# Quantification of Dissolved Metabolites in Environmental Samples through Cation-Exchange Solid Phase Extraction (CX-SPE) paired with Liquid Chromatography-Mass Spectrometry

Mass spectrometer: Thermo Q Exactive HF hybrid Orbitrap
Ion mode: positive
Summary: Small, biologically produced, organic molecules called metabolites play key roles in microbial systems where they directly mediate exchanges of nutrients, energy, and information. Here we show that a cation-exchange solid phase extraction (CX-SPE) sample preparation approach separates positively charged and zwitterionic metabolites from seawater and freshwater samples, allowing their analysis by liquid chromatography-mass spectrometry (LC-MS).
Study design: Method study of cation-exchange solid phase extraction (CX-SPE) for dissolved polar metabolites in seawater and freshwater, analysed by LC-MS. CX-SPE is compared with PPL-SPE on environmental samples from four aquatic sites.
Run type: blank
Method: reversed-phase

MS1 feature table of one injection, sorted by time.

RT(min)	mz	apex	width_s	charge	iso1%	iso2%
9.23	94.546	1.3e5	4	-	-	-
9.24	285.149	6.6e4	3	-	-	-
9.25	217.122	9.6e4	4	-	-	-
9.26	111.021	3.2e5	2	-	-	-
9.27	199.988	1.9e5	102	-	-	-
9.27	276.102	1.2e5	3	-	-	-
9.29	460.195	1.7e5	6	1	29	-
9.31	182.033	7.3e4	278	-	-	-
9.31	188.563	3.5e5	2	-	-	-
9.32	272.259	4.9e5	4	1	18	-
9.32	199.014	6.9e4	135	-	-	-
9.34	276.913	1.4e5	372	-	-	-
9.34	102.028	1.3e5	18	-	-	-
9.34	216.097	1.2e5	274	-	-	-
9.34	274.036	7.3e4	5	-	-	-
9.35	498.176	1.4e5	5	1	27	-
9.35	332.222	6.6e4	4	-	-	-
9.35	102.092	1.4e5	5	-	-	-
9.36	95.050	3.3e5	25	-	-	-
9.36	304.191	1.7e5	4	-	-	-
9.36	214.253	7.5e4	7	-	-	-
9.36	418.238	7.2e4	4	-	-	-
9.37	253.123	2.9e5	3	1	18	-
9.37	278.248	2.8e5	10	1	21	-
9.37	101.980	6.7e4	5	-	-	-
9.38	242.177	1.3e5	9	-	-	-
9.38	197.096	7.6e4	3	-	-	-
9.40	348.217	3.7e5	3	1	21	-
9.40	122.539	6.8e4	15	-	-	-
9.41	237.128	2.3e5	3	1	17	-
9.41	305.115	9.1e4	2	-	-	-
9.41	328.191	8.7e4	3	-	-	-
9.41	111.021	3.4e5	12	-	-	-
9.41	222.584	1.4e5	3	-	-	-
9.42	288.254	3.0e5	4	1	16	-
9.42	102.092	1.4e5	6	-	-	-
9.42	331.191	6.4e4	6	-	-	-
9.43	336.253	6.5e4	13	-	-	-
9.44	301.180	2.7e5	3	1	22	-
9.44	392.243	3.1e5	3	1	26	-
9.44	437.175	1.3e5	3	1	34	-
9.44	472.212	1.1e5	4	1	35	-
9.46	166.065	1.5e5	354	-	-	-
9.47	488.226	4.1e5	7	1	27	-
9.48	436.270	1.4e5	3	1	28	-
9.48	447.199	1.0e5	8	-	-	-
9.48	299.164	7.6e4	2	-	-	-
9.48	122.538	6.4e4	3	-	-	-
9.49	188.564	3.5e5	9	-	-	-
9.49	410.052	1.1e5	5	1	25	-
9.49	410.160	9.8e4	4	1	30	-
9.49	332.041	6.6e4	4	-	-	-
9.50	265.180	1.1e5	3	-	-	-
9.50	480.296	7.1e4	2	-	-	-
9.53	94.546	1.5e5	11	-	-	-
9.53	524.323	8.1e4	3	-	-	-
9.53	315.196	1.9e5	4	1	25	-
9.53	142.034	1.7e5	176	-	-	-
9.54	197.537	7.6e4	3	-	-	-
9.54	223.064	2.6e5	3	-	-	-
9.54	267.091	1.6e5	4	2	37	-
9.54	218.050	1.1e5	3	-	-	-
9.54	337.075	1.0e5	3	-	-	-
9.54	297.149	7.9e4	4	-	-	-
9.55	430.202	2.9e5	4	1	26	-
9.55	297.083	1.2e5	3	-	-	-
9.55	214.253	1.1e5	5	-	-	-
9.55	568.349	8.4e4	3	-	-	-
9.55	135.081	7.1e4	4	-	-	-
9.56	119.086	1.7e5	3	-	-	-
9.56	453.168	1.1e5	3	-	-	-
9.56	281.139	1.0e5	3	-	-	-
9.56	486.266	6.5e4	2	-	-	-
9.56	514.317	3.5e5	3	1	30	-
9.56	268.110	2.1e5	3	2	30	-
9.56	247.596	1.9e5	3	2	35	-
9.56	612.375	8.9e4	3	1	32	-
9.56	488.099	6.5e4	3	-	-	-
9.57	94.546	1.3e5	10	-	-	-
9.57	297.243	7.5e4	5	-	-	-
9.58	173.030	4.3e5	269	-	-	-
9.58	303.196	1.0e5	3	-	-	-
9.59	440.171	9.2e4	4	1	35	-
9.59	188.563	3.5e5	3	-	-	-
9.59	283.133	1.0e5	3	-	-	-
9.59	253.122	9.4e4	3	-	-	-
9.60	251.164	2.8e5	3	1	15	-
9.60	288.290	8.0e4	3	-	-	-
9.61	352.155	1.1e5	4	1	24	-
9.61	277.216	1.0e5	5	1	23	-
9.61	380.186	6.2e4	5	-	-	-
9.61	231.138	1.2e5	4	-	-	-
9.62	188.563	3.2e5	2	-	-	-
9.62	102.092	1.3e5	5	-	-	-
9.62	219.113	4.9e5	3	1	12	-
9.62	297.073	2.1e5	5	1	15	-
9.63	534.255	2.3e5	3	1	33	-
9.63	273.206	8.1e4	3	-	-	-
9.63	217.620	8.0e4	2	-	-	-
9.63	517.229	1.2e5	3	1	26	-
9.63	539.211	1.1e5	3	-	-	-
9.63	562.287	6.7e4	3	-	-	-
9.64	322.274	6.3e4	11	-	-	-
9.65	372.217	6.9e4	3	-	-	-
9.65	101.980	6.2e4	11	-	-	-
9.66	327.159	1.3e5	3	1	35	-
9.66	329.215	8.3e4	10	-	-	-
9.67	103.032	2.5e5	145	-	-	-
9.67	468.166	8.4e4	4	-	-	-
9.67	488.207	7.6e4	4	1	40	-
9.68	275.164	2.3e5	3	1	15	-
9.68	359.128	7.8e4	3	-	-	-
9.68	295.227	7.7e4	7	-	-	-
9.69	355.238	3.1e5	3	-	-	-
9.69	256.227	1.1e5	7	-	-	-
9.70	299.258	1.6e5	2	-	-	-
9.70	102.092	1.6e5	4	-	-	-
9.70	404.265	1.3e5	9	-	-	-
9.70	215.082	1.2e5	4	-	-	-
9.70	188.564	4.5e5	10	-	-	-
9.70	308.280	4.4e5	3	1	17	-
9.70	209.077	2.1e5	24	-	-	-
9.70	281.248	1.6e5	3	1	17	-
9.70	274.090	9.5e4	5	-	-	-
9.70	336.311	9.0e4	3	-	-	-
9.70	356.242	8.1e4	3	-	-	-
9.70	334.295	6.5e4	3	-	-	-
9.71	474.211	4.8e5	4	1	24	-
9.71	291.253	2.3e5	3	1	17	-
9.71	215.090	1.6e5	66	-	-	-
9.71	219.138	1.4e5	3	-	-	-
9.71	313.235	1.3e5	3	-	-	-
9.71	151.097	6.7e4	4	-	-	-
9.72	279.207	3.9e5	4	1	19	-
9.72	360.181	3.1e5	4	1	17	-
9.72	332.150	2.1e5	4	1	22	-
9.72	315.123	1.9e5	3	-	-	-
9.72	410.160	8.8e4	7	1	31	-
9.73	347.128	7.1e4	6	-	-	-
9.73	488.099	9.1e4	6	-	-	-
9.73	223.014	6.2e4	13	-	-	-
9.74	433.184	7.1e4	7	-	-	-
9.75	335.280	3.3e5	3	1	18	-
9.75	430.202	1.9e5	4	1	31	-
9.75	357.262	1.3e5	3	-	-	-
9.75	380.337	1.0e5	2	-	-	-
9.75	239.623	2.5e5	3	2	32	-
9.75	102.028	1.3e5	17	-	-	-
9.75	230.248	9.5e4	4	-	-	-
9.75	214.070	8.0e4	3	-	-	-
9.75	437.175	7.5e4	4	-	-	-
9.75	472.213	7.1e4	3	-	-	-
9.75	122.539	6.3e4	22	-	-	-
9.77	401.288	2.2e5	4	1	20	-
9.77	223.014	6.3e4	8	-	-	-
9.77	214.111	6.1e4	2	-	-	-
9.78	332.280	2.6e5	3	1	20	-
9.78	297.243	2.2e5	3	1	20	-
9.78	279.232	2.0e5	3	-	-	-
9.78	379.306	1.8e5	3	1	31	-
9.78	315.253	1.7e5	3	1	23	-
9.78	94.546	1.4e5	10	-	-	-
9.78	337.235	9.7e4	3	-	-	-
9.78	356.280	9.6e4	3	-	-	-
9.78	218.130	1.4e5	3	-	-	-
9.79	95.050	2.9e5	8	-	-	-
9.79	281.117	1.0e5	3	-	-	-
9.79	440.359	4.0e5	3	1	24	-
9.79	331.230	3.4e5	7	1	22	-
9.79	299.034	1.1e5	4	-	-	-
9.80	111.021	3.8e5	22	-	-	-
9.81	484.385	1.2e5	3	1	37	-
9.81	281.248	8.7e4	3	-	-	-
9.81	445.314	8.3e4	3	-	-	-
9.81	239.107	1.9e5	5	-	-	-
9.81	299.258	1.6e5	3	1	26	-
9.82	219.138	1.0e5	3	2	29	-
9.82	528.411	8.0e4	3	-	-	-
9.82	303.232	7.7e4	4	-	-	-
9.82	309.908	8.5e4	194	-	-	-
9.83	94.546	1.3e5	6	-	-	-
9.83	109.522	1.3e5	430	-	-	-
9.84	162.984	8.3e4	238	-	-	-
9.85	267.172	8.6e4	3	-	-	-
9.86	188.564	3.3e5	4	-	-	-
9.86	263.107	1.8e5	4	-	-	-
9.86	281.117	1.2e5	4	1	27	-
9.86	352.155	7.4e4	13	-	-	-
9.87	410.052	7.2e4	4	-	-	-
9.87	102.092	1.5e5	4	-	-	-
9.88	102.028	1.2e5	7	-	-	-
9.88	273.091	8.4e4	4	-	-	-
9.89	200.201	1.5e5	3	-	-	-
9.89	122.556	6.6e4	10	-	-	-
9.89	442.202	1.9e5	4	1	34	-
9.89	103.038	1.3e5	343	-	-	-
9.89	313.180	1.2e5	3	1	25	-
9.90	470.233	8.2e4	4	1	41	-
9.91	502.242	2.6e5	5	-	-	-
9.91	109.042	6.9e4	76	-	-	-
9.91	165.068	1.3e5	369	-	-	-
9.92	94.546	1.3e5	5	-	-	-
9.92	468.166	7.2e4	4	-	-	-
9.92	267.091	8.6e4	4	-	-	-
9.92	461.215	7.6e4	5	-	-	-
9.93	503.245	7.7e4	5	-	-	-
9.93	188.563	3.3e5	3	-	-	-
9.93	430.202	2.8e5	4	1	35	-
9.93	102.092	1.4e5	2	-	-	-
9.93	372.096	1.3e5	10	-	-	-
9.93	246.578	8.4e4	3	-	-	-
9.94	239.623	1.2e5	4	2	23	-
9.95	371.093	4.4e5	10	-	-	-
9.95	94.546	1.5e5	4	-	-	-
9.95	315.253	1.4e5	6	-	-	-
9.96	167.994	1.7e5	11	-	-	-
9.97	188.564	3.5e5	3	-	-	-
9.97	102.092	1.4e5	2	-	-	-
9.97	274.036	2.9e5	5	1	18	-
9.98	302.306	2.1e5	8	-	-	-
9.99	102.092	1.4e5	2	-	-	-
9.99	218.102	1.0e5	3	2	30	-
10.00	440.175	9.7e4	3	-	-	-
10.00	259.128	8.5e4	3	2	34	-
10.00	236.125	6.2e4	3	-	-	-
10.01	458.197	1.8e5	5	1	30	-
10.01	94.546	1.2e5	3	-	-	-
10.03	188.563	3.3e5	4	-	-	-
10.04	380.149	1.2e5	4	1	34	-
10.04	408.181	7.4e4	4	-	-	-
10.04	536.244	6.5e4	3	-	-	-
10.05	111.021	3.9e5	12	-	-	-
10.05	94.546	1.4e5	3	-	-	-
10.06	102.092	1.4e5	2	-	-	-
10.07	278.910	9.9e4	319	-	-	-
10.09	285.112	2.7e5	4	1	20	-
10.09	256.133	8.4e4	3	-	-	-
10.10	102.092	1.4e5	2	-	-	-
10.10	488.226	4.0e5	5	1	29	-
10.10	336.253	1.2e5	3	-	-	-
10.11	102.041	1.2e5	9	-	-	-
10.11	371.093	3.7e5	5	1	24	10
10.11	255.232	1.2e5	5	-	-	-
10.11	447.199	8.9e4	4	-	-	-
10.12	111.021	3.6e5	9	-	-	-
10.12	122.556	6.9e4	6	-	-	-
10.12	102.092	1.4e5	2	-	-	-
10.13	347.215	2.7e5	3	1	24	-
10.13	95.050	2.2e5	6	-	-	-
10.15	279.232	8.6e4	9	1	25	-
10.15	325.238	8.2e4	4	1	34	-
10.15	94.546	1.3e5	8	-	-	-
10.16	188.563	2.9e5	3	-	-	-
10.16	258.279	2.1e5	3	1	17	-
10.16	162.547	9.6e4	4	-	-	-
10.17	102.092	1.4e5	3	-	-	-
10.17	276.102	7.4e4	3	-	-	-
10.18	188.564	2.8e5	4	-	-	-
10.20	94.546	1.4e5	10	-	-	-
10.20	536.244	6.7e4	4	1	45	-
10.21	319.227	3.5e5	3	1	23	-
10.21	259.169	6.7e4	3	-	-	-
10.22	221.117	1.5e5	3	-	-	-
10.22	147.044	9.0e4	3	-	-	-
10.22	279.138	8.8e4	4	-	-	-
10.23	458.197	1.4e5	8	-	-	-
10.24	207.174	6.7e4	4	-	-	-
10.25	442.202	1.5e5	3	1	30	-
10.26	399.251	2.9e5	3	1	17	-
10.26	620.292	7.4e4	3	-	-	-
10.26	318.301	1.4e5	4	1	23	-
10.27	95.050	2.5e5	6	-	-	-
10.27	313.228	9.2e4	4	-	-	-
10.28	188.564	3.3e5	3	-	-	-
10.28	148.025	1.4e5	4	-	-	-
10.28	319.040	9.0e4	5	-	-	-
10.28	358.980	8.3e4	10	-	-	-
10.29	322.296	2.2e5	3	1	17	-
10.29	305.269	1.7e5	3	1	19	-
10.29	102.027	1.3e5	6	-	-	-
10.29	309.206	1.0e5	4	-	-	-
10.29	327.251	6.7e4	3	-	-	-
10.30	261.243	6.9e4	3	-	-	-
10.30	95.050	2.3e5	8	-	-	-
10.30	102.041	1.1e5	6	-	-	-
10.30	223.014	6.1e4	31	-	-	-
10.31	388.212	8.6e4	3	-	-	-
10.31	163.075	1.8e5	3	-	-	-
10.31	365.136	1.2e5	3	1	20	-
10.31	343.154	1.1e5	3	1	22	-
10.31	122.539	7.5e4	11	-	-	-
10.32	380.150	8.7e4	6	-	-	-
10.34	279.138	1.1e5	3	-	-	-
10.34	275.201	9.7e4	11	-	-	-
10.34	312.254	7.4e4	3	-	-	-
10.35	188.564	3.3e5	4	-	-	-
10.35	356.280	1.2e5	3	-	-	-
10.35	293.175	1.6e5	3	1	23	-
10.36	442.202	1.4e5	4	1	32	-
10.36	470.197	1.1e5	4	1	32	-
10.37	188.564	3.1e5	9	-	-	-
10.37	430.244	1.0e5	6	-	-	-
10.37	271.227	4.0e5	5	1	17	-
10.37	536.244	6.6e4	5	-	-	-
10.41	300.290	7.5e4	3	-	-	-
10.41	362.306	6.3e4	8	-	-	-
10.41	219.174	2.7e5	4	1	18	-
10.42	91.030	1.3e5	108	-	-	-
10.43	249.185	3.6e5	3	1	17	-
10.43	376.212	6.2e4	3	-	-	-
10.43	380.078	1.0e5	3	-	-	-
10.44	293.211	1.7e5	4	1	24	-
10.44	102.092	1.6e5	18	-	-	-
10.44	564.239	6.1e4	5	-	-	-
10.46	502.242	2.6e5	4	1	30	-
10.47	95.050	2.0e5	7	-	-	-
10.47	219.115	8.7e4	3	-	-	-
10.47	461.215	7.4e4	5	-	-	-
10.48	94.546	1.5e5	29	-	-	-
10.50	327.253	2.7e5	5	-	-	-
10.50	347.212	1.6e5	3	-	-	-
10.50	437.175	7.3e4	8	1	42	-
10.50	500.207	6.8e4	3	-	-	-
10.51	600.469	8.5e4	4	-	-	-
10.52	102.092	1.4e5	3	-	-	-
10.52	512.416	4.8e5	3	1	28	-
10.52	188.564	2.8e5	11	-	-	-
10.52	556.443	2.2e5	3	1	42	-
10.52	299.258	7.2e4	4	-	-	-
10.52	233.136	6.7e4	4	-	-	-
10.53	327.078	4.1e5	3	1	21	-
10.53	372.136	1.2e5	3	-	-	-
10.53	111.021	4.0e5	31	-	-	-
10.53	407.337	6.8e4	3	-	-	-
10.53	451.363	6.3e4	3	-	-	-
10.54	429.319	9.8e4	4	-	-	-
10.54	281.248	9.1e4	5	-	-	-
10.54	437.215	1.6e5	4	1	22	-
10.54	311.164	1.4e5	3	-	-	-
10.54	402.250	7.7e4	22	-	-	-
10.55	336.311	1.7e5	4	1	19	-
10.56	380.337	4.1e5	3	1	19	-
10.56	407.050	3.7e5	10	1	28	10
10.56	363.311	1.0e5	4	-	-	-
10.56	473.345	6.2e4	5	-	-	-
10.58	269.190	1.4e5	4	1	23	-
10.58	95.050	2.0e5	6	-	-	-
10.58	288.232	1.9e5	4	1	19	-
10.59	406.057	2.3e5	10	-	-	-
10.59	269.248	6.2e4	5	-	-	-
10.60	102.092	1.4e5	10	-	-	-
10.60	453.258	9.8e4	4	1	42	-
10.61	233.194	4.2e5	3	1	14	5
10.61	232.081	7.5e4	6	-	-	-
10.62	102.028	1.3e5	8	-	-	-
10.64	486.192	6.8e4	7	-	-	-
10.64	388.212	4.1e5	7	1	26	-
10.65	343.154	4.3e5	7	1	23	-
10.65	360.181	3.3e5	6	1	22	-
10.65	105.034	1.2e5	7	-	-	-
10.65	480.335	9.8e4	5	-	-	-
10.65	600.469	7.8e4	3	-	-	-
10.65	502.349	7.5e4	5	2	66	-
10.66	458.322	1.2e5	5	2	58	-
10.66	556.443	8.9e4	3	-	-	-
10.67	277.180	1.3e5	4	-	-	-
10.67	219.607	1.0e5	3	2	35	-
10.67	436.309	7.2e4	5	2	55	-
10.67	95.050	2.0e5	3	-	-	-
10.68	301.141	1.8e5	6	-	-	-
10.68	512.416	1.2e5	4	1	27	-
10.68	468.390	1.6e5	3	1	27	-
10.68	324.217	1.4e5	7	1	21	-
10.69	271.206	2.1e5	4	1	22	-
10.69	205.086	6.4e4	4	-	-	-
10.70	228.232	1.1e5	5	-	-	-
10.70	285.112	9.7e4	4	-	-	-
10.71	424.364	2.1e5	3	1	20	-
10.71	634.453	7.3e4	7	-	-	-
10.71	678.479	7.2e4	5	-	-	-
10.71	722.506	6.1e4	6	-	-	-
10.71	380.337	1.8e5	3	1	24	-
10.72	336.311	1.9e5	4	-	-	-
10.72	319.284	1.4e5	3	-	-	-
10.72	590.427	8.1e4	6	-	-	-
10.72	363.311	7.2e4	3	-	-	-
10.73	101.980	7.1e4	3	-	-	-
10.73	181.014	6.6e4	16	-	-	-
10.74	475.298	8.5e4	3	-	-	-
10.74	347.212	3.3e5	3	1	27	-
10.74	102.092	1.3e5	5	-	-	-
10.74	275.258	1.2e5	3	-	-	-
10.74	502.374	1.0e5	5	1	25	-
10.74	211.581	8.7e4	3	-	-	-
10.74	546.401	8.2e4	6	-	-	-
10.75	102.041	1.1e5	9	-	-	-
10.75	126.542	7.8e4	8	-	-	-
10.76	228.630	6.5e4	6	-	-	-
10.77	458.348	1.2e5	6	-	-	-
10.77	331.225	6.7e4	7	-	-	-
